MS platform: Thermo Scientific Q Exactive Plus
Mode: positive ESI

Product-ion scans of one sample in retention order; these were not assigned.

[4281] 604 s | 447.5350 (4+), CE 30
mz,intensity
124.0807,20
133.0858,100
134.0892,7
146.0938,11
155.0989,17
164.1048,6
177.1120,62
199.1252,28
221.1385,28
221.6403,6
229.6524,12
243.1518,14
265.1648,9
324.1465,10

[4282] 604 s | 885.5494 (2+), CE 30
mz,intensity
124.0806,8
131.0703,8
133.0858,89
175.0963,6
177.1121,38
221.1384,15
229.6519,9
273.6767,6
283.1754,7
877.0369,37
877.5388,20
878.0408,13
885.5513,100
887.0503,7

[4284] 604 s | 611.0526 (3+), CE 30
mz,intensity
133.0858,100
155.0988,11
177.1121,48
199.1251,18
207.6386,8
221.1385,29
229.6518,14
243.1516,12
251.6648,12
273.6781,10
599.7037,9
605.3786,21
605.7113,17
797.4966,8

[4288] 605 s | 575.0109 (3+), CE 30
mz,intensity
124.0805,12
129.0545,8
131.0703,12
133.0858,100
146.0938,7
155.0991,9
175.0966,8
177.1121,52
191.0915,7
199.1252,19
221.1386,27
243.1518,15
265.1644,7
283.1746,7

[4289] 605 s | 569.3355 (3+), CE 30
mz,intensity
124.0806,19
129.0545,11
131.0702,15
133.0858,100
146.0937,13
155.0989,18
164.1046,7
168.1067,7
175.0964,9
177.1120,63
199.1253,23
221.1385,29
243.1515,14
265.1647,7

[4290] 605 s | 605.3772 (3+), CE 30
mz,intensity
131.0701,6
133.0859,100
146.0938,6
155.0991,8
177.1121,52
199.1251,20
207.6386,11
221.1385,31
229.6516,15
243.1514,14
251.6647,13
265.1644,9
273.6779,10
283.1754,7

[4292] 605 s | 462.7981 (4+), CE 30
mz,intensity
133.0860,100
146.0937,10
155.0991,19
177.1122,57
199.1254,23
221.1387,37
221.6401,7
229.6521,11
243.1516,19
251.6650,11
265.1649,14
270.8408,7
273.6782,6
283.1761,7

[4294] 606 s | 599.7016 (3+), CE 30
mz,intensity
124.0807,13
131.0703,7
133.0859,100
146.0939,9
155.0991,14
177.1122,56
199.1254,24
207.6387,6
221.1386,36
229.6520,7
243.1517,17
251.6649,6
265.1649,10
283.1754,6

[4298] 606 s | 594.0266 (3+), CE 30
mz,intensity
124.0807,19
131.0703,8
133.0859,100
146.0938,12
155.0991,22
164.1045,7
168.1069,7
175.0966,6
177.1122,64
199.1253,31
221.1386,33
243.1517,12
265.1649,6
283.1755,8

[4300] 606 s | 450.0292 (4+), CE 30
mz,intensity
124.0806,21
133.0859,100
134.0893,6
146.0939,12
155.0992,17
164.1043,6
168.1070,7
177.1122,60
199.1254,23
199.6271,6
221.1387,33
243.1517,12
265.1646,8
283.1755,8

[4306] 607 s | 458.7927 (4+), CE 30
mz,intensity
133.0859,100
146.0936,11
155.0991,16
161.0810,8
177.1121,61
199.1253,26
221.1385,37
221.6385,10
229.6516,9
243.1516,16
243.6499,9
265.1646,14
283.1752,7
591.3620,8

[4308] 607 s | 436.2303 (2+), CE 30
mz,intensity
73.0289,4
87.0441,10
88.0233,3
89.0597,50
110.0363,13
131.0704,2
133.0858,30
149.0233,25
177.1122,12
193.0495,54
194.0527,5
221.1394,2
237.0757,100
238.0791,10

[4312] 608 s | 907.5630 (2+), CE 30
mz,intensity
131.0698,8
133.0858,84
177.1122,38
221.1377,14
251.6637,7
273.6784,10
409.1824,8
427.1929,7
445.2033,7
871.5017,10
899.0514,27
899.5493,40
900.0486,10
907.5647,100

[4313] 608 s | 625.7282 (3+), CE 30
mz,intensity
133.0859,100
155.0990,10
177.1122,58
199.1253,17
221.1386,34
229.6519,13
243.1517,13
251.6650,14
273.6776,11
614.3811,11
620.0539,33
620.3884,27
620.7237,10
625.7293,15

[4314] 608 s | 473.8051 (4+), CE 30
mz,intensity
131.0703,6
133.0859,100
146.0940,11
155.0990,15
177.1122,61
193.0498,9
199.1253,19
207.6387,8
221.1386,35
229.6517,10
243.1517,15
251.6651,10
265.1651,12
283.1757,7

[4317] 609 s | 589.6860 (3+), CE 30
mz,intensity
124.0807,15
131.0703,13
133.0859,100
146.0938,10
155.0991,12
175.0963,9
177.1123,54
199.1253,21
221.1386,31
229.6518,8
243.1519,16
251.6648,8
265.1649,9
283.1761,10

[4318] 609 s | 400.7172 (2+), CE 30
mz,intensity
67.7725,19
88.0232,20
89.0598,54
110.0363,100
110.5381,15
133.0860,18
193.0494,22
237.0762,11
251.1200,20
273.1331,24
281.1026,21
295.1458,11
325.1287,19
369.1553,17

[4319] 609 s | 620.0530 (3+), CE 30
mz,intensity
131.0701,7
133.0858,100
146.0937,7
155.0990,10
177.1121,54
199.1252,19
207.6386,9
221.1386,35
229.6518,15
243.1516,15
251.6648,14
265.1649,9
270.8398,7
273.6778,10

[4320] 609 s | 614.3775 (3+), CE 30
mz,intensity
131.0702,8
133.0858,100
146.0937,8
155.0990,13
175.0965,6
177.1120,61
199.1252,26
207.6384,6
221.1385,37
229.6517,6
243.1514,17
251.6644,7
265.1645,10
283.1750,7

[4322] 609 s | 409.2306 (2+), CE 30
mz,intensity
67.8058,18
89.0597,56
97.4266,14
110.0362,100
133.0859,26
193.0493,19
237.0760,14
251.1198,16
273.1338,19
281.1018,27
295.1463,17
325.1284,28
369.1539,20
392.2029,23

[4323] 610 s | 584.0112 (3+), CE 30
mz,intensity
124.0806,20
131.0702,13
133.0858,100
146.0941,7
147.0654,6
155.0991,14
168.1067,10
175.0966,9
177.1121,56
199.1251,25
221.1386,36
243.1516,13
265.1655,7
283.1749,7

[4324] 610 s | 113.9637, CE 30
mz,intensity
67.4970,19
67.9969,45
68.0009,100
75.5581,20
79.5761,18
97.4247,78
106.2168,18

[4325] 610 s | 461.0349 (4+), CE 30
mz,intensity
131.0702,5
133.0858,100
134.0890,5
146.0937,14
155.0990,18
164.1044,6
168.1069,7
177.1121,59
193.0496,5
199.1252,25
221.1386,32
243.1515,13
265.1642,8
283.1754,7

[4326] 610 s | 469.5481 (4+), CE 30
mz,intensity
133.0858,100
146.0936,11
155.0990,14
168.1070,6
177.1121,61
199.1251,23
221.1384,34
221.6404,7
229.6519,8
243.1516,17
251.6644,7
265.1646,11
273.6777,6
283.1758,7

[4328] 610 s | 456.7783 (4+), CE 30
mz,intensity
131.0702,5
133.0858,100
134.0892,5
146.0937,17
155.0990,17
164.1043,6
168.1069,9
177.1120,57
199.1252,20
199.6271,4
221.1385,20
243.1515,6
283.1753,7
327.2022,5

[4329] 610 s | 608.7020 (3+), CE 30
mz,intensity
131.0702,9
133.0858,100
146.0937,10
155.0989,21
164.1042,6
168.1068,7
175.0965,7
177.1121,62
199.1252,30
199.6268,7
221.1385,34
243.1514,13
265.1645,7
283.1753,8

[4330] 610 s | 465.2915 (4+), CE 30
mz,intensity
131.0704,7
133.0858,100
146.0936,11
155.0990,16
164.1044,7
177.1121,66
199.1252,24
207.6389,6
221.1385,35
229.6518,9
243.1515,19
251.6644,6
265.1645,10
283.1750,6

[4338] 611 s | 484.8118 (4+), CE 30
mz,intensity
146.0939,14
155.0991,23
177.1122,100
199.1254,38
221.1386,59
229.6519,18
243.1517,24
251.6648,20
265.1649,18
273.6779,14
283.1745,10
285.5156,12
476.2998,11
476.5502,11

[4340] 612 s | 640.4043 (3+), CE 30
mz,intensity
133.0859,100
177.1122,56
199.1253,17
221.1386,30
229.6519,17
243.1518,14
251.6648,17
265.1650,10
273.6780,11
629.3889,11
634.7288,23
635.0633,31
635.3978,16
640.4045,12

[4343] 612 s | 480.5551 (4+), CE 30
mz,intensity
133.0860,100
134.0892,7
146.0939,11
155.0991,16
177.1122,66
199.1253,26
207.6385,9
221.1387,35
221.6405,7
229.6521,13
243.1518,18
251.6646,9
265.1643,12
283.1752,7

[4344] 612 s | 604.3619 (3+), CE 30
mz,intensity
131.0702,16
133.0859,100
146.0937,9
147.0655,6
155.0990,12
175.0967,9
177.1122,52
199.1254,20
221.1387,35
229.6516,8
235.1181,5
243.1519,16
265.1650,10
283.1750,7

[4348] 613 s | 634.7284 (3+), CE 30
mz,intensity
131.0703,7
133.0859,100
155.0992,11
177.1122,58
199.1253,20
207.6385,10
221.1387,37
229.6519,18
243.1517,17
251.6649,18
265.1648,10
270.8405,7
273.6779,13
283.1755,7

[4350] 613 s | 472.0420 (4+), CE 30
mz,intensity
131.0703,6
133.0859,100
134.0892,6
146.0938,15
155.0991,18
164.1044,6
168.1070,7
177.1122,61
199.1254,26
199.6270,5
221.1386,32
243.1517,12
265.1648,9
283.1752,8

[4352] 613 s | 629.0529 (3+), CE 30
mz,intensity
131.0703,7
133.0858,100
146.0937,9
155.0991,14
175.0964,6
177.1121,54
199.1252,26
207.6385,5
221.1385,40
229.6517,8
243.1516,18
251.6643,7
265.1649,12
283.1750,7

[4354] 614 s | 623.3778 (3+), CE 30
mz,intensity
131.0702,8
133.0859,100
146.0938,11
155.0991,19
164.1045,7
168.1070,7
175.0966,6
177.1122,64
199.1254,30
199.6272,6
221.1387,33
243.1518,13
265.1650,6
283.1753,7

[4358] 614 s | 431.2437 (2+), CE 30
mz,intensity
88.0232,14
89.0598,60
110.0362,100
110.5379,13
133.0858,26
193.0496,23
237.0759,15
273.1331,18
281.1021,27
295.1466,25
317.1596,14
325.1283,25
369.1547,20
414.2189,23

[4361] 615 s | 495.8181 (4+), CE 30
mz,intensity
146.0939,17
155.0991,24
177.1121,100
199.1252,37
207.6387,13
221.1386,62
229.6519,22
243.1516,31
251.6645,20
265.1647,18
273.6781,16
300.1908,14
487.3051,17
487.5563,13

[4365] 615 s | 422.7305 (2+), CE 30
mz,intensity
88.0232,13
89.0598,59
110.0363,100
133.0858,25
149.0233,9
193.0495,28
237.0761,13
251.1199,15
273.1334,17
281.1021,21
295.1469,20
317.1595,9
325.1285,20
369.1543,17

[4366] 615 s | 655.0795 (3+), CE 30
mz,intensity
155.0992,18
177.1122,100
199.1253,30
221.1387,58
229.6518,26
243.1518,24
251.6649,30
273.6779,20
295.6914,17
643.7277,19
649.4047,71
649.7391,54
650.0735,27
655.0805,51

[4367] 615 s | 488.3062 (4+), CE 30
mz,intensity
146.0938,16
149.0236,24
155.0991,21
161.0811,17
177.1122,97
193.0497,100
199.1253,30
221.1387,50
221.6389,18
229.6520,16
237.0760,80
243.1519,20
243.6506,15
482.6312,21

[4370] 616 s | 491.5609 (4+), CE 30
mz,intensity
146.0938,16
155.0991,24
177.1122,100
199.1254,33
207.6389,11
221.1386,55
221.6401,11
229.6520,17
243.1517,27
251.6649,15
265.1646,21
270.8405,10
273.6774,12
283.1752,10

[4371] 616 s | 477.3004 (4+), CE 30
mz,intensity
133.0859,100
134.0892,6
146.0938,11
155.0991,14
161.0809,5
168.1066,6
175.0965,8
177.1122,60
199.1252,21
221.1387,28
229.6521,5
243.1517,12
265.1649,8
283.1755,7

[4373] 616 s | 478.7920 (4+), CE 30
mz,intensity
133.0859,100
134.0892,6
146.0938,17
155.0991,19
164.1045,6
168.1071,9
175.0965,4
177.1122,59
193.0496,5
199.1253,21
221.1386,22
243.1519,7
265.1649,5
283.1754,7

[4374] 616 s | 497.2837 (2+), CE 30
mz,intensity
73.0289,18
80.0547,10
87.0442,20
89.0598,98
102.0675,10
110.0362,8
133.0858,58
149.0234,26
177.1121,23
193.0495,100
194.0529,9
221.1384,12
237.0758,75
238.0793,9

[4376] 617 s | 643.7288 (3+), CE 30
mz,intensity
133.0859,100
146.0938,9
155.0992,16
175.0965,8
177.1122,68
199.1254,29
207.6388,8
221.1386,44
221.6405,8
229.6517,11
243.1517,21
251.6651,8
265.1648,13
283.1754,8

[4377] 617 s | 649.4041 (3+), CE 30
mz,intensity
134.0893,12
146.0937,13
155.0990,18
177.1122,100
199.1253,38
207.6386,16
221.1386,66
229.6520,33
243.1517,27
251.6650,26
265.1648,21
273.6779,20
283.1749,13
295.6913,12

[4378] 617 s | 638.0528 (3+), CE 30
mz,intensity
133.0859,100
146.0938,12
155.0991,23
164.1045,8
168.1069,6
175.0967,7
177.1122,73
199.1254,36
199.6270,6
221.1386,44
243.1518,14
265.1646,8
283.1753,9
327.2014,6

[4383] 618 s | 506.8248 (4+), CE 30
mz,intensity
146.0938,20
155.0990,25
177.1122,100
199.1255,41
207.6388,10
221.1387,56
229.6521,20
243.1518,30
251.6650,20
265.1651,21
273.6779,14
285.5160,11
300.1921,12
498.5630,19

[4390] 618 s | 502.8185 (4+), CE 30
mz,intensity
146.0937,17
155.0990,21
177.1121,100
199.1253,38
207.6390,13
221.1385,62
221.6392,11
229.6518,19
243.1516,32
251.6648,17
265.1647,18
270.8394,11
273.6779,12
283.1749,10

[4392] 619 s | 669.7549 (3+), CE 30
mz,intensity
177.1120,100
199.1253,28
221.1385,48
229.6518,28
243.1514,20
251.6644,27
265.1646,16
273.6779,24
295.6910,16
658.7382,17
664.0803,46
664.4139,66
664.7477,26
669.7558,44

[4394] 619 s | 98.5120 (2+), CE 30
mz,intensity
55.0548,16
56.9427,11
57.9353,11
67.9310,17
67.9351,36
70.0655,10
72.9376,18
79.0544,23
81.0701,100
87.0040,36
88.0040,10
113.9639,24
115.9637,9
131.9744,12

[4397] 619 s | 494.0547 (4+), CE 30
mz,intensity
146.0938,19
155.0991,26
164.1044,12
168.1069,12
177.1121,100
190.1201,8
199.1253,43
221.1386,59
221.6403,11
243.1517,28
243.6533,8
265.1648,17
283.1753,12
327.2018,8

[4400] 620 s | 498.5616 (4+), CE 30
mz,intensity
146.0938,16
149.0234,13
155.0990,24
177.1121,100
193.0495,34
199.1252,42
221.1385,64
229.6518,14
237.0759,80
238.0793,36
243.1515,29
251.6647,13
265.1646,18
283.1749,12

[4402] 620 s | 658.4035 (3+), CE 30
mz,intensity
146.0937,14
155.0990,20
175.0965,13
177.1121,100
199.1253,40
207.6390,11
221.1385,69
221.6402,11
229.6519,18
243.1516,31
251.6643,13
265.1645,21
273.6779,10
283.1749,11

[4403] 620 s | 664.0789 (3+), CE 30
mz,intensity
146.0938,13
155.0989,19
177.1121,100
199.1252,34
207.6389,19
221.1385,71
229.6518,28
243.1516,26
251.6646,29
265.1649,17
270.8399,11
273.6781,18
283.1750,14
295.6913,11

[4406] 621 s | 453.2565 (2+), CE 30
mz,intensity
88.0231,11
89.0597,60
110.0362,100
110.5379,9
133.0858,28
193.0495,20
237.0756,12
273.1332,12
281.1017,25
295.1466,16
317.1596,18
325.1281,19
369.1541,18
436.2300,19

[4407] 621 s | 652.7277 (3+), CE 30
mz,intensity
146.0937,17
155.0990,30
164.1044,9
168.1069,13
175.0965,10
177.1121,100
190.1201,9
199.1253,53
199.6272,9
221.1386,61
221.6405,8
243.1516,27
265.1641,11
283.1749,13

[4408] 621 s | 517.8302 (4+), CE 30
mz,intensity
146.0938,15
155.0991,23
177.1121,100
199.1253,38
221.1386,65
229.6520,21
243.1517,29
251.6648,18
265.1645,19
270.8400,15
273.6776,17
285.5153,12
509.3188,13
509.5689,14

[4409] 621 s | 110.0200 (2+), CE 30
mz,intensity
51.5195,12
65.2250,12
67.8840,100
83.4433,12
96.7403,11
97.4238,50
131.9749,14

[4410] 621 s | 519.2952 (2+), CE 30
mz,intensity
73.0288,11
87.0441,16
89.0597,74
110.0362,11
133.0858,46
149.0233,24
177.1120,15
193.0494,100
194.0527,9
221.1387,8
237.0757,77
238.0792,7
510.7841,7
784.4907,9

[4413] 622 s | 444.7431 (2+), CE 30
mz,intensity
67.9064,12
88.0232,18
89.0598,57
110.0362,100
110.5381,13
133.0859,27
193.0498,25
237.0757,13
273.1330,14
281.1018,22
295.1458,15
317.1597,14
325.1290,20
369.1539,13

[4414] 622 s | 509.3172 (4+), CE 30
mz,intensity
146.0937,18
155.0990,21
168.1069,11
175.0966,9
177.1122,100
199.1252,39
207.6385,10
221.1385,59
221.6402,9
229.6519,13
243.1516,27
251.6651,13
265.1646,18
283.1753,11

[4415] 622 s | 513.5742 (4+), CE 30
mz,intensity
146.0937,17
155.0990,22
177.1121,100
199.1254,35
207.6387,12
221.1385,66
221.6399,12
229.6518,16
243.1515,33
251.6644,15
265.1647,23
270.8400,12
273.6779,13
283.1754,11

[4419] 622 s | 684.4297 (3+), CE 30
mz,intensity
155.0990,18
177.1121,100
199.1251,28
221.1385,58
229.6517,31
243.1515,25
251.6648,32
265.1644,19
273.6777,26
678.7556,81
679.0895,68
679.4224,37
684.4308,92
907.5659,17

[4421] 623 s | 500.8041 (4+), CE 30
mz,intensity
146.0937,26
155.0990,33
164.1043,12
168.1068,15
175.0965,7
177.1121,100
199.1252,37
199.6271,7
221.1385,43
243.1518,11
265.1645,9
283.1751,11
327.2017,9
371.2286,7

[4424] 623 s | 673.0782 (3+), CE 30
mz,intensity
146.0937,15
155.0989,20
168.1066,9
175.0962,10
177.1121,100
199.1252,42
221.1385,73
221.6402,9
229.6516,16
243.1516,31
251.6643,14
265.1647,21
283.1751,11
327.2009,9

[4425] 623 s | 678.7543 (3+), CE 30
mz,intensity
146.0937,12
155.0990,18
175.0966,12
177.1121,100
199.1252,34
207.6388,16
221.1384,64
229.6517,34
243.1516,32
251.6649,26
265.1650,17
273.6776,19
285.5156,12
371.2277,12

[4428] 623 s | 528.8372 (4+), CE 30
mz,intensity
146.0938,18
155.0989,28
177.1121,100
199.1254,42
221.1385,67
229.6518,20
243.1513,28
251.6647,26
265.1646,24
270.8400,14
273.6780,14
295.6910,16
520.3242,15
520.5759,16

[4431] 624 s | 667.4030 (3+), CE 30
mz,intensity
146.0938,19
155.0989,27
164.1042,8
168.1072,9
175.0971,10
177.1121,100
177.6138,6
190.1204,8
199.1253,43
199.6269,8
221.1386,56
243.1518,19
265.1649,12
283.1746,8

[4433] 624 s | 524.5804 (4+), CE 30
mz,intensity
146.0937,16
155.0993,20
177.1123,100
193.0497,14
199.1254,39
207.6389,15
221.1387,67
229.6520,18
243.1517,26
251.6652,21
265.1649,16
270.8406,13
273.6781,15
283.1752,12

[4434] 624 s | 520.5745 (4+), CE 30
mz,intensity
149.0235,15
177.1122,39
193.0497,36
194.0531,13
199.1253,15
221.1387,23
237.0760,100
238.0794,40
239.0811,8
243.1516,11
511.2847,10
511.7866,9
785.4952,14
786.4952,8

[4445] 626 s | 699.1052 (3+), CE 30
mz,intensity
155.0989,17
177.1121,100
199.1252,28
207.6386,16
221.1386,55
229.6518,30
243.1516,23
251.6648,29
265.1645,15
273.6776,22
693.4313,54
693.7651,80
694.0990,37
699.1063,71

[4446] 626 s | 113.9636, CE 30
mz,intensity
50.4660,83
52.5962,77
70.1361,100
91.7029,91
97.4282,82
107.7700,84

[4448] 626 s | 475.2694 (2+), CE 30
mz,intensity
88.0232,11
89.0598,65
110.0363,100
110.5379,12
133.0859,32
193.0497,24
237.0759,16
281.1022,26
295.1467,11
317.1597,12
325.1284,20
339.1727,12
369.1548,15
458.2440,18

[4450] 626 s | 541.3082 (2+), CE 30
mz,intensity
80.0547,6
87.0442,15
89.0598,75
110.0363,11
133.0859,45
149.0235,24
177.1122,15
193.0496,100
194.0530,8
221.1385,7
237.0759,89
238.0793,9
532.7961,7
828.5167,9

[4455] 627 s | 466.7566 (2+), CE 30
mz,intensity
88.0233,17
89.0598,68
110.0363,100
133.0860,34
149.0235,10
177.1123,10
193.0496,25
237.0757,14
273.1339,12
281.1023,26
295.1471,14
317.1598,20
325.1279,19
369.1540,14

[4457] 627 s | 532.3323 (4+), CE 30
mz,intensity
149.0235,15
155.0991,9
177.1122,52
193.0496,51
199.1253,15
221.1387,27
221.6386,9
237.0760,100
238.0794,8
243.1516,12
265.1647,9
526.6577,10
526.9920,9
828.5157,13

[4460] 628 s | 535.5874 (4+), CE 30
mz,intensity
155.0991,24
168.1069,10
177.1122,100
199.1253,37
207.6388,13
221.1386,62
221.6403,12
229.6519,22
243.1517,30
251.6648,16
265.1647,19
273.6782,13
285.5161,11
295.6913,10

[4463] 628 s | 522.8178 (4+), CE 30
mz,intensity
146.0938,25
155.0991,31
164.1046,10
168.1069,14
175.0965,10
177.1122,100
193.0496,10
199.1253,39
199.6271,8
221.1386,45
237.0759,29
243.1515,15
265.1646,11
283.1758,10

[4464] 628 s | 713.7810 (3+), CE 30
mz,intensity
155.0992,17
177.1122,100
199.1254,28
207.6388,18
221.1386,54
229.6519,24
243.1514,22
251.6647,31
273.6779,26
702.7671,16
708.1074,53
708.4408,66
708.7755,34
713.7822,65

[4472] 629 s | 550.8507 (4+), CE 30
mz,intensity
155.0991,19
177.1121,100
199.1254,30
207.6388,13
221.1387,63
229.6520,24
243.1516,28
251.6647,23
265.1647,21
273.6777,16
285.5158,13
542.5893,17
542.8398,14
546.8458,15

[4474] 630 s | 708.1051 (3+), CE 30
mz,intensity
146.0940,12
155.0993,21
175.0963,12
177.1122,100
199.1252,22
207.6389,17
221.1386,55
229.6517,28
243.1515,35
251.6650,33
265.1659,19
273.6784,25
295.6916,11
929.5805,11

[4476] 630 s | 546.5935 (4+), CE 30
mz,intensity
155.0992,19
177.1122,100
193.0497,26
199.1253,40
221.1387,64
221.6395,12
229.6520,22
237.0760,23
243.1519,31
243.6517,12
251.6647,24
265.1649,18
273.6778,15
285.5153,12

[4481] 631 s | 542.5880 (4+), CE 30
mz,intensity
155.0991,19
175.0966,10
177.1122,100
193.0497,11
199.1254,41
221.1387,66
221.6404,13
229.6520,16
237.0760,31
238.0793,12
243.1517,30
251.6652,14
265.1649,20
283.1754,11

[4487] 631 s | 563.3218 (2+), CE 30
mz,intensity
87.0442,14
89.0598,68
110.0363,18
133.0859,40
149.0235,23
177.1122,14
193.0496,93
194.0530,7
221.1385,6
237.0759,100
238.0794,9
281.1021,6
554.8093,9
872.5433,10

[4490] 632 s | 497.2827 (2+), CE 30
mz,intensity
88.0232,10
89.0598,67
110.0363,100
110.5379,11
133.0859,36
177.1121,9
193.0495,21
237.0758,14
281.1022,25
325.1284,18
339.1730,9
369.1550,15
480.2566,13
488.7701,10

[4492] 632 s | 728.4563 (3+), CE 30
mz,intensity
155.0992,17
177.1122,100
199.1256,29
207.6392,17
221.1384,62
229.6521,31
243.1519,23
251.6652,36
273.6776,27
722.7823,67
723.1173,76
723.4490,61
723.7843,15
728.4574,86

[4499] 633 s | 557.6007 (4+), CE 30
mz,intensity
155.0990,22
177.1121,100
199.1252,37
207.6386,13
221.1385,61
221.6404,11
229.6519,22
243.1517,28
251.6645,18
265.1649,18
270.8404,10
273.6778,16
283.1753,11
285.5159,11

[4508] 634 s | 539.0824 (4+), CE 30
mz,intensity
149.0235,10
155.0991,19
175.0968,11
177.1121,100
193.0494,16
199.1254,35
207.6388,10
221.1385,52
229.6513,13
237.0757,31
243.1515,23
251.6646,15
265.1647,15
283.1747,10

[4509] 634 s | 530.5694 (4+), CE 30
mz,intensity
146.0936,22
155.0989,24
168.1066,15
175.0966,12
177.1121,100
193.0494,22
199.1250,35
199.6270,9
221.1385,53
221.6386,11
237.0757,34
243.1514,25
265.1650,13
283.1760,9

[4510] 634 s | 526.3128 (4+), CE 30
mz,intensity
146.0936,21
149.0235,19
155.0990,28
168.1069,14
175.0965,15
177.1120,100
193.0495,40
199.1253,39
221.1387,42
237.0757,58
243.1513,19
281.1020,39
283.1745,12
295.0814,19
